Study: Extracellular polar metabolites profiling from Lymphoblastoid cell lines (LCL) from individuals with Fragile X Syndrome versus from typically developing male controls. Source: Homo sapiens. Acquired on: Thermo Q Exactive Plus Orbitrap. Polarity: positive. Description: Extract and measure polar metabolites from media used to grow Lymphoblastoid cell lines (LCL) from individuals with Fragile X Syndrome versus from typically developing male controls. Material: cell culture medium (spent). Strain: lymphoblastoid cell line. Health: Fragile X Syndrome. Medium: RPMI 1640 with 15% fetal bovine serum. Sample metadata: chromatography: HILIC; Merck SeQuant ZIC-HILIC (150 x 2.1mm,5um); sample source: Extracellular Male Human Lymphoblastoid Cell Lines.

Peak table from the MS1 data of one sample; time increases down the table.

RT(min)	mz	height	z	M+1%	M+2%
9.26	388.180	5.0e4	-	-	-
9.26	165.102	4.8e4	-	-	-
9.26	110.097	4.0e4	-	-	-
9.26	179.126	3.9e4	-	-	-
9.26	320.034	3.5e4	-	-	-
9.26	133.086	2.9e4	-	-	-
9.28	190.992	3.1e5	-	-	-
9.28	708.510	8.3e4	-	-	-
9.28	212.974	8.2e4	-	-	-
9.28	381.079	7.4e4	-	-	-
9.28	198.123	5.1e4	-	-	-
9.28	104.037	3.7e4	-	-	-
9.28	263.160	3.5e4	-	-	-
9.28	234.185	2.9e4	-	-	-
9.31	285.998	6.1e4	-	-	-
9.31	160.181	5.4e4	-	-	-
9.31	252.048	5.0e4	-	-	-
9.31	464.953	3.9e4	-	-	-
9.31	213.159	3.9e4	-	-	-
9.33	403.425	5.1e4	-	-	-
9.33	191.066	4.3e4	-	-	-
9.36	525.020	1.4e5	-	-	-
9.36	977.852	6.5e4	-	-	-
9.36	175.082	5.5e4	-	-	-
9.36	190.118	5.3e4	-	-	-
9.36	568.982	5.2e4	-	-	-
9.36	326.008	4.8e4	-	-	-
9.36	171.096	4.6e4	-	-	-
9.38	337.977	3.8e5	-	-	-
9.38	306.976	2.4e5	-	-	-
9.38	536.974	1.9e5	1	35	64
9.38	339.972	1.9e5	-	-	-
9.38	175.119	1.8e5	-	-	-
9.38	296.106	1.8e5	-	-	-
9.38	558.956	1.4e5	1	40	54
9.38	122.027	1.2e5	-	-	-
9.38	279.154	1.2e5	-	-	-
9.38	547.001	1.1e5	-	-	-
9.38	304.027	9.7e4	-	-	-
9.38	250.945	8.8e4	-	-	-
9.38	286.990	8.3e4	-	-	-
9.38	300.968	7.1e4	-	-	-
9.38	580.937	6.9e4	-	-	-
9.38	156.070	5.9e4	-	-	-
9.38	156.083	5.9e4	-	-	-
9.38	318.932	5.6e4	-	-	-
9.38	180.138	4.4e4	-	-	-
9.38	297.948	4.2e4	-	-	-
9.38	709.513	4.0e4	-	-	-
9.38	164.107	3.4e4	-	-	-
9.38	236.073	2.9e4	-	-	-
9.40	296.950	3.5e5	-	-	-
9.40	298.946	1.6e5	-	-	-
9.40	93.045	1.4e5	-	-	-
9.40	195.025	1.3e5	-	-	-
9.40	120.011	1.0e5	-	-	-
9.40	252.960	9.0e4	-	-	-
9.40	280.983	7.8e4	-	-	-
9.40	153.999	7.6e4	-	-	-
9.40	254.956	5.2e4	-	-	-
9.40	338.975	5.1e4	-	-	-
9.40	109.101	4.1e4	-	-	-
9.40	201.160	3.5e4	-	-	-
9.43	404.953	7.6e4	-	-	-
9.43	309.165	5.2e4	-	-	-
9.43	129.139	3.9e4	-	-	-
9.45	416.909	7.0e4	-	-	-
9.45	177.999	4.7e4	-	-	-
9.45	182.092	3.7e4	-	-	-
9.45	285.200	3.5e4	-	-	-
9.48	394.927	1.1e5	-	-	-
9.48	309.053	6.8e4	-	-	-
9.48	235.092	6.7e4	-	-	-
9.48	170.081	5.2e4	-	-	-
9.48	396.922	4.4e4	-	-	-
9.50	388.180	6.7e4	-	-	-
9.50	112.040	4.0e4	-	-	-
9.50	213.087	3.5e4	-	-	-
9.50	136.112	3.4e4	-	-	-
9.50	143.118	3.3e4	-	-	-
9.50	183.113	2.8e4	-	-	-
9.53	262.103	1.1e5	-	-	-
9.53	182.084	9.6e4	-	-	-
9.53	912.793	7.4e4	-	-	-
9.53	212.084	4.6e4	-	-	-
9.53	150.091	4.3e4	-	-	-
9.53	166.046	3.6e4	-	-	-
9.55	259.092	1.7e5	-	-	-
9.55	217.082	5.7e4	-	-	-
9.55	231.097	4.9e4	-	-	-
9.55	192.138	3.4e4	-	-	-
9.57	357.933	9.7e4	-	-	-
9.57	601.850	5.3e4	-	-	-
9.57	113.112	4.4e4	-	-	-
9.57	195.113	4.3e4	-	-	-
9.60	336.893	1.9e5	-	-	-
9.60	134.045	1.4e5	-	-	-
9.60	88.040	5.8e4	-	-	-
9.60	498.808	4.9e4	-	-	-
9.60	188.092	3.4e4	-	-	-
